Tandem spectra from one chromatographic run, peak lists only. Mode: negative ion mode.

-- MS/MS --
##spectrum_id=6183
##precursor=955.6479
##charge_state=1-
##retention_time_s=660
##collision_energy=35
mz;Abundance
123.864;71
133.867;72
149.968;83
158.010;75
444.880;81
493.824;94
633.019;96
778.543;276
820.584;146
910.644;999

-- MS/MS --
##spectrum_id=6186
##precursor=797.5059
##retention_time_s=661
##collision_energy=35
mz;Abundance
107.128;67
127.139;79
195.058;83
196.069;76
226.089;80
245.797;90
309.832;106
312.187;96
332.892;96
593.858;94
619.404;999
751.500;425

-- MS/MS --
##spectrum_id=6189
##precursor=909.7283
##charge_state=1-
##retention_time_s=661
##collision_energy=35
mz;Abundance
95.034;408
128.104;641
143.943;599
266.053;752
267.114;712
273.021;760
309.247;881
359.379;872
367.190;772
431.082;840
477.284;999
493.132;824
547.596;935
586.513;761

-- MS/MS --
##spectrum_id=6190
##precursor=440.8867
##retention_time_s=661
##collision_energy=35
mz;Abundance
135.098;42
146.960;447
168.919;53
174.955;999
180.183;43
195.030;49
304.912;899
330.728;45
410.103;50

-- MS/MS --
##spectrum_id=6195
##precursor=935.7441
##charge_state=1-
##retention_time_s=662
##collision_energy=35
mz;Abundance
110.065;51
144.143;78
145.154;51
300.219;61
304.703;67
354.185;63
354.860;66
461.844;62
496.200;71
560.419;68
633.847;81
759.524;153
891.619;999

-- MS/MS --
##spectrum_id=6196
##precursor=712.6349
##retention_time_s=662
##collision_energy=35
mz;Abundance
174.956;606
195.875;474
219.239;578
288.078;556
304.913;999
420.423;496

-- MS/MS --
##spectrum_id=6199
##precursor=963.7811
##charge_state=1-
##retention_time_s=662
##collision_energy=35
mz;Abundance
142.950;497
145.871;597
162.115;536
182.943;716
260.707;808
266.223;801
401.024;741
412.849;695
626.015;820
628.062;862
794.550;999

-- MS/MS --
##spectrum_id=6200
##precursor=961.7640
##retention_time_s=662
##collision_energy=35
mz;Abundance
99.072;429
109.865;474
127.981;554
368.077;791
379.811;874
540.272;999
611.033;825
640.882;996
666.914;997
707.150;877
724.091;887
734.638;971

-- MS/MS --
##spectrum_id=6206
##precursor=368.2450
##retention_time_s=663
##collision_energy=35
mz;Abundance
64.065;240
94.948;224
224.076;948
296.096;769
324.091;999

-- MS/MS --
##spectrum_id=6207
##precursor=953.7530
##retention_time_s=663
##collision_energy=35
mz;Abundance
132.061;757
146.088;875
151.192;880
174.113;777
241.226;867
368.993;957
858.745;999

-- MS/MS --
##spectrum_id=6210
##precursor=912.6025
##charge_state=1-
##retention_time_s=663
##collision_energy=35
mz;Abundance
98.998;30
143.988;40
208.802;49
398.313;55
594.713;54
609.446;59
689.499;83
721.722;59
759.520;75
776.546;244
844.097;51
850.564;61
866.596;999

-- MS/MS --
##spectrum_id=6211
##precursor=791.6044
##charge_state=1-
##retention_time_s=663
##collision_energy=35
mz;Abundance
110.037;53
166.091;86
171.020;73
178.782;72
263.817;87
272.752;87
369.965;91
400.835;95
461.181;97
513.471;101
627.517;327
655.549;999
691.991;94
745.392;124
745.599;765

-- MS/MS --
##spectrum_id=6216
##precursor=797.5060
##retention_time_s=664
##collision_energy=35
mz;Abundance
99.122;59
111.907;73
139.053;94
140.169;101
146.143;85
157.810;93
250.043;144
531.601;134
590.553;128
619.404;999
751.500;493
757.640;130

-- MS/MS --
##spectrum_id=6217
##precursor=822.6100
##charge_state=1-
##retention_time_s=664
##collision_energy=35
mz;Abundance
88.914;370
92.876;401
104.018;548
108.982;545
196.915;736
222.970;871
299.949;770
317.707;876
320.398;718
333.120;904
436.482;868
718.360;896
733.781;861
806.906;999

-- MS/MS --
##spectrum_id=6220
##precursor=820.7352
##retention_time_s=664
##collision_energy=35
mz;Abundance
94.855;514
94.896;433
145.028;746
189.994;783
253.216;875
299.985;967
431.958;857
537.038;858
558.763;999

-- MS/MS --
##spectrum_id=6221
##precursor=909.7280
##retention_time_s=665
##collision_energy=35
mz;Abundance
103.114;382
115.098;419
144.061;731
144.904;457
149.810;591
155.954;508
160.857;485
217.002;561
221.139;652
280.945;593
326.876;728
411.039;678
492.372;727
525.826;675
777.553;999

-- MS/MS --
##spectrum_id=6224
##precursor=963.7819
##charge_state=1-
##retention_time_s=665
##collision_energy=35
mz;Abundance
135.913;686
184.803;613
296.188;718
347.860;999
348.663;981
466.100;880
506.364;992
756.141;809

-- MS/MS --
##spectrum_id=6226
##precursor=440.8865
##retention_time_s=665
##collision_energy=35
mz;Abundance
111.047;43
146.960;261
174.955;999
244.140;41
247.141;46
266.850;43
304.912;826

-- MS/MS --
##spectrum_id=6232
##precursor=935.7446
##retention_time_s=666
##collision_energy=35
mz;Abundance
110.121;446
122.837;744
144.101;625
146.875;684
156.837;635
159.912;613
159.999;669
199.958;732
213.215;823
219.807;879
273.033;816
387.706;771
545.790;999
817.349;884

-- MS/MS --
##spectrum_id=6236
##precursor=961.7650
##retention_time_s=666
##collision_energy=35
mz;Abundance
102.107;697
104.028;517
125.849;634
129.067;674
139.980;676
152.957;658
237.236;753
280.237;999
296.194;924
450.060;910
734.002;921

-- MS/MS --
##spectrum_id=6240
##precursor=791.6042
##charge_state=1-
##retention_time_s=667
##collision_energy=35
mz;Abundance
94.975;36
173.030;53
181.842;61
293.715;68
474.456;69
627.519;435
655.549;999
699.555;113
729.567;86
743.801;79
745.599;641

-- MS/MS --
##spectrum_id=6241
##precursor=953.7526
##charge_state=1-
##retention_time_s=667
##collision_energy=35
mz;Abundance
96.909;492
172.050;669
196.062;836
210.821;961
334.916;882
363.283;928
402.087;822
425.042;980
500.208;911
534.086;884
591.509;916
886.495;999

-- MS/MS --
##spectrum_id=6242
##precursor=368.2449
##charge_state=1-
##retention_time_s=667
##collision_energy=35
mz;Abundance
61.062;274
65.998;250
107.144;235
110.108;230
224.076;688
296.096;400
311.852;252
324.091;999

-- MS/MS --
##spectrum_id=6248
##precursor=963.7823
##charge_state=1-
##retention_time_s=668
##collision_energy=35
mz;Abundance
106.017;380
107.980;381
116.907;476
120.077;407
438.465;751
508.000;731
794.556;999
796.559;813
946.572;809

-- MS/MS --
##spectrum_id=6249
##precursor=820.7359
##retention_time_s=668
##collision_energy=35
mz;Abundance
115.011;440
136.111;485
138.057;566
162.172;552
253.215;999
255.231;839
267.978;694
335.252;653
427.161;609
576.574;635
730.757;639

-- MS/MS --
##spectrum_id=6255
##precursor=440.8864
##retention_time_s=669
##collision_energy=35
mz;Abundance
101.037;43
103.938;46
105.124;51
146.960;325
174.955;999
220.167;42
304.912;753

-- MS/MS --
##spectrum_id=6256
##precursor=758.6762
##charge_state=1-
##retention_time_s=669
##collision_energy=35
mz;Abundance
84.939;191
100.894;240
109.101;288
134.866;342
144.058;328
152.988;373
166.793;382
200.217;379
204.121;427
263.201;411
288.093;433
304.946;466
580.527;439
617.213;493
758.673;999

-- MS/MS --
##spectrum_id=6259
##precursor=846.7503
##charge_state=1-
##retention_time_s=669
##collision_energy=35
mz;Abundance
92.974;386
104.111;374
105.067;503
111.870;599
279.232;999
299.232;723
345.385;759
499.977;706
679.795;790
706.874;908

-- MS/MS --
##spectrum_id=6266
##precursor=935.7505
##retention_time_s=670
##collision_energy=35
mz;Abundance
101.855;479
103.871;570
109.933;527
114.138;519
120.896;738
122.104;577
131.978;582
150.918;624
157.001;625
174.955;935
371.928;941
843.564;999

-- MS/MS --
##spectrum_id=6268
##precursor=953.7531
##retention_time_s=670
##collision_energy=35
mz;Abundance
132.142;598
146.864;663
169.838;685
189.103;898
208.764;834
264.040;871
333.282;939
445.889;835
458.024;999
583.201;878
798.091;962

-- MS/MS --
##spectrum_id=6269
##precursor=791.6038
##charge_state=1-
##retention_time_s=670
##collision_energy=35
mz;Abundance
95.920;52
157.065;79
193.040;84
337.879;89
372.928;99
397.011;111
467.178;111
521.129;102
627.518;525
655.549;999
745.599;992

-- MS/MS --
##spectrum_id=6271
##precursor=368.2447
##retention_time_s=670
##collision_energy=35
mz;Abundance
224.077;472
249.291;299
264.112;304
296.097;875
324.091;999

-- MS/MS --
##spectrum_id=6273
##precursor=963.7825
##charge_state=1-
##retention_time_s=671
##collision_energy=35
mz;Abundance
152.922;752
415.288;848
483.689;860
719.589;809
796.553;999

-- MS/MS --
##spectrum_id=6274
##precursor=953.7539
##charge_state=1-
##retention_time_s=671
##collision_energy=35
mz;Abundance
349.891;37
440.982;38
710.742;45
776.544;45
777.542;373
788.030;39
819.581;168
891.627;38
909.646;999

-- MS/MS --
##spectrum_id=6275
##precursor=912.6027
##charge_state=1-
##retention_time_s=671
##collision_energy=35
mz;Abundance
107.939;33
120.851;38
124.001;36
236.728;54
275.206;52
278.709;52
342.238;55
387.212;56
460.002;55
633.733;65
638.701;60
685.905;52
733.817;58
759.526;95
776.549;191
781.094;62
863.509;65
866.596;999

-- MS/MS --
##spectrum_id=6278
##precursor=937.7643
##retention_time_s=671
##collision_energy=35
mz;Abundance
98.851;36
116.057;45
137.122;44
226.272;58
384.316;72
401.362;65
409.776;62
563.132;70
725.103;65
730.014;69
759.523;105
801.575;66
891.620;999
922.767;79

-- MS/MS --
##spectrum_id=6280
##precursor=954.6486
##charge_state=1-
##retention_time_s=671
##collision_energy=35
mz;Abundance
195.164;35
202.893;39
227.176;34
494.477;41
624.018;47
687.484;50
712.215;45
777.543;390
819.581;212
878.778;58
891.625;49
909.645;999
909.749;66

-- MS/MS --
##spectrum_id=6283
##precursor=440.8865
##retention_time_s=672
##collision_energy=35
mz;Abundance
111.077;52
146.960;379
147.956;49
174.955;946
193.012;55
247.201;52
304.912;999
356.763;58
401.465;65

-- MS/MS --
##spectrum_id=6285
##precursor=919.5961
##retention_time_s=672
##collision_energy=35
mz;Abundance
609.507;51
741.603;999
873.699;305

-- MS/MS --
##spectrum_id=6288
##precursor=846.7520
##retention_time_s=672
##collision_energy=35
mz;Abundance
91.903;367
114.994;542
115.890;545
131.009;591
133.876;578
138.981;720
165.130;677
243.247;755
279.232;999
460.886;932
613.478;883
680.038;992

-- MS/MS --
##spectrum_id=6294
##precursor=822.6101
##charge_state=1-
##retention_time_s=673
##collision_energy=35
mz;Abundance
130.912;700
136.069;670
215.004;940
278.306;871
404.318;881
446.339;907
720.577;999

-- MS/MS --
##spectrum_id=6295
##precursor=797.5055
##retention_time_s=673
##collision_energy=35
mz;Abundance
96.032;102
97.862;90
110.966;109
122.832;181
160.934;130
162.993;176
165.094;153
165.183;155
171.144;142
562.812;184
619.403;999
751.501;804

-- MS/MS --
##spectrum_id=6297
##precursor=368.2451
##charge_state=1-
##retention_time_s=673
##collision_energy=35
mz;Abundance
67.021;278
100.883;283
199.044;413
224.076;999
230.101;288
291.160;310
296.096;491
324.091;628

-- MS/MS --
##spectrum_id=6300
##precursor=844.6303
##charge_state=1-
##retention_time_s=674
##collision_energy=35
mz;Abundance
108.024;550
109.892;613
111.024;577
165.039;947
185.882;889
261.284;833
287.087;798
319.803;875
569.885;999
677.826;921

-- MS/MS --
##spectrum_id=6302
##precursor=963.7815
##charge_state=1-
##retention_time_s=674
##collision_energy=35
mz;Abundance
123.005;606
151.033;629
176.992;859
184.848;746
192.048;916
250.193;805
327.845;912
335.913;933
509.467;999
719.406;957
728.091;892

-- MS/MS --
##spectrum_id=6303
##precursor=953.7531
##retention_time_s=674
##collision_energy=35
mz;Abundance
115.048;581
118.093;553
148.050;697
172.122;745
173.910;827
227.172;865
340.884;950
478.873;900
926.450;999

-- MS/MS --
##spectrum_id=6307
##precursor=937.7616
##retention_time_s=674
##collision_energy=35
mz;Abundance
290.824;49
430.512;43
472.569;52
759.526;152
801.573;50
891.618;999

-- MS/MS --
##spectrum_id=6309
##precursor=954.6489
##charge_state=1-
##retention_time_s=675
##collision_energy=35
mz;Abundance
110.887;45
129.028;58
136.882;60
239.179;68
246.806;78
358.946;65
539.566;64
559.686;71
778.542;312
820.583;252
856.554;87
910.645;999

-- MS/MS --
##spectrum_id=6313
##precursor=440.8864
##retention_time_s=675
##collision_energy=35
mz;Abundance
99.068;51
146.960;357
174.955;999
229.071;55
304.912;777
403.134;50

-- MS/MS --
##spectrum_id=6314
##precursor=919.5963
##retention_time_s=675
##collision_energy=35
mz;Abundance
609.507;42
741.604;999
873.700;359

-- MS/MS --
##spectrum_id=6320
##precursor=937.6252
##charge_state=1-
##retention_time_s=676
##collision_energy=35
mz;Abundance
101.098;49
138.903;63
147.941;66
558.602;70
638.738;75
760.528;150
804.188;72
805.610;72
892.621;999
918.655;72

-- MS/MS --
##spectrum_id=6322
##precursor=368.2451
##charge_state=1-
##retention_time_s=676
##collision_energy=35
mz;Abundance
67.909;272
122.866;324
156.997;275
224.076;460
227.741;275
252.106;278
296.097;552
324.091;999

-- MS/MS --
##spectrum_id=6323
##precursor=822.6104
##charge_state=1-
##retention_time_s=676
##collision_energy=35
mz;Abundance
105.043;602
116.975;583
117.905;594
119.853;536
119.858;539
143.912;671
145.876;792
172.920;827
181.887;767
250.238;908
257.193;920
494.671;880
506.363;934
651.701;999

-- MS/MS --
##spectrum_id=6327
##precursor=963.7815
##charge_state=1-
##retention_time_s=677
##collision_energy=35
mz;Abundance
105.108;470
109.014;581
111.098;496
204.198;728
294.908;833
330.107;908
368.342;831
374.005;906
379.331;799
483.044;808
598.161;820
608.335;769
734.462;974
794.552;965
796.558;999
946.859;895

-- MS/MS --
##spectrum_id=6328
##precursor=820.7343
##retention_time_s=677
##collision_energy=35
mz;Abundance
99.135;202
105.022;201
107.843;195
126.872;197
164.808;256
255.232;999
323.668;322
328.288;388
446.147;397
478.989;359

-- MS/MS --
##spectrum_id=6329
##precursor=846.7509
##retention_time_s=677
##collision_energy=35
mz;Abundance
106.013;470
122.124;622
197.789;828
281.246;999
282.124;683

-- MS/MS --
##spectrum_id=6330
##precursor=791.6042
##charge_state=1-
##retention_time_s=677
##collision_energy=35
mz;Abundance
96.972;34
108.100;38
129.912;54
165.939;54
178.088;47
203.173;58
265.281;59
276.008;63
287.740;61
498.180;61
519.468;64
627.518;295
646.735;67
655.549;999
699.557;107
745.598;623

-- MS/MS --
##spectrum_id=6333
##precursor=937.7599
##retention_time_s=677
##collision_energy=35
mz;Abundance
152.942;31
174.015;33
205.967;37
250.819;33
388.399;35
494.170;34
529.992;41
743.489;55
759.524;91
801.573;49
891.620;999

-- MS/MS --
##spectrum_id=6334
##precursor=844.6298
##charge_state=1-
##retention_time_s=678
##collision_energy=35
mz;Abundance
108.041;458
119.902;506
121.831;494
122.858;499
146.903;567
151.922;608
193.193;710
390.992;912
416.316;800
449.673;735
627.516;783
747.818;999

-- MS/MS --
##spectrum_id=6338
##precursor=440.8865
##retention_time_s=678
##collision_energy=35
mz;Abundance
67.083;46
88.009;49
124.830;47
146.960;428
174.054;55
174.955;999
304.912;736
319.710;53
390.182;46
421.245;58

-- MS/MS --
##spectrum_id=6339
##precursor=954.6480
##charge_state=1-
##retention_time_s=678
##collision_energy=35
mz;Abundance
222.832;75
223.056;73
239.077;72
393.020;97
412.654;89
421.375;101
427.821;88
510.776;88
515.542;83
777.546;156
778.543;387
820.583;197
892.627;142
910.644;999

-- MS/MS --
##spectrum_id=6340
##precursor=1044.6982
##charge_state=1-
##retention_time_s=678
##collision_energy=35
mz;Abundance
119.967;127
776.544;500
866.595;999
908.642;882

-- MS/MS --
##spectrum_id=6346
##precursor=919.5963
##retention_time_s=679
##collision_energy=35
mz;Abundance
158.974;32
609.506;34
741.604;999
873.699;430

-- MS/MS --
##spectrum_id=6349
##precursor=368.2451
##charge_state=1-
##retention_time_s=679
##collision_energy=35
mz;Abundance
87.951;203
111.123;183
162.022;208
224.076;395
258.803;194
296.096;352
324.092;999

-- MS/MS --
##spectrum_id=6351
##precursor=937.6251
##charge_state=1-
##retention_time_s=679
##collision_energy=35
mz;Abundance
96.130;37
121.072;41
130.941;49
274.283;56
418.074;65
561.510;68
760.522;95
790.125;69
892.622;999

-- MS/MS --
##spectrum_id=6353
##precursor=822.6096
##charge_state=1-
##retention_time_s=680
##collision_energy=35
mz;Abundance
94.932;504
103.885;503
113.951;520
175.122;830
222.150;735
487.225;966
541.116;999
661.270;958

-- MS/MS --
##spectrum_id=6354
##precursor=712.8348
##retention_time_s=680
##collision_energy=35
mz;Abundance
174.956;491
176.213;185
179.091;169
304.914;999
314.182;180
362.855;151
440.890;261
446.322;155
642.314;148
689.359;167

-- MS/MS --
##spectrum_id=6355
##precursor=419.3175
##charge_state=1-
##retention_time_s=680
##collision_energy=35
mz;Abundance
89.024;682
105.041;268
148.956;337
183.119;237
195.977;277
347.107;232
357.281;999
375.272;308

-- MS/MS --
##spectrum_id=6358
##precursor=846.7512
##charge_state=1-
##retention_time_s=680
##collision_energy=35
mz;Abundance
96.923;176
128.161;246
271.266;367
281.247;999
584.147;481
702.712;400
719.237;426

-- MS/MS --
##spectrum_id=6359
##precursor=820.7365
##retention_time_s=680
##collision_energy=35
mz;Abundance
104.125;258
111.108;326
117.010;273
143.019;333
153.016;377
167.790;449
193.801;479
195.967;382
255.231;999
350.144;457
408.999;416
410.896;478
566.444;450
606.616;420
661.545;445

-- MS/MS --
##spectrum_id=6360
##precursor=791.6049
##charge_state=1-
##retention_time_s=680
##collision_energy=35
mz;Abundance
119.003;44
173.947;72
318.010;55
344.382;69
348.019;68
380.950;73
407.017;65
627.516;239
655.549;999
683.940;66
745.599;668

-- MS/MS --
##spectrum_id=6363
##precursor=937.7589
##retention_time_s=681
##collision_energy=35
mz;Abundance
127.145;40
157.183;39
216.769;48
258.278;53
454.957;53
555.652;55
665.977;55
713.105;55
741.922;55
759.523;161
872.242;69
891.619;999
891.715;35

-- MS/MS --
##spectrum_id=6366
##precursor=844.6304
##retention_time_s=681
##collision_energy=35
mz;Abundance
93.026;285
100.933;339
106.898;288
113.862;382
115.134;323
115.888;287
126.152;402
143.174;419
182.828;477
185.198;503
278.338;563
385.750;579
404.837;556
408.108;534
416.165;481
474.459;640
627.519;999
680.864;640

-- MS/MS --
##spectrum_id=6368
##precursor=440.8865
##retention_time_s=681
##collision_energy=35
mz;Abundance
73.029;45
122.858;45
146.960;346
173.076;48
174.955;999
198.067;44
211.791;49
248.062;47
304.912;821
337.317;48
427.259;48

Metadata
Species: Homo sapiens
Instrument: Obitrap ID-X Tribrid
Sample: clinical group: deceased body donor; material: tibial bone; decomposition stage: Fresh; method: HILIC, negative ESI, metabolomics; time: 2-10 days (fresh, pre-placement)
Title: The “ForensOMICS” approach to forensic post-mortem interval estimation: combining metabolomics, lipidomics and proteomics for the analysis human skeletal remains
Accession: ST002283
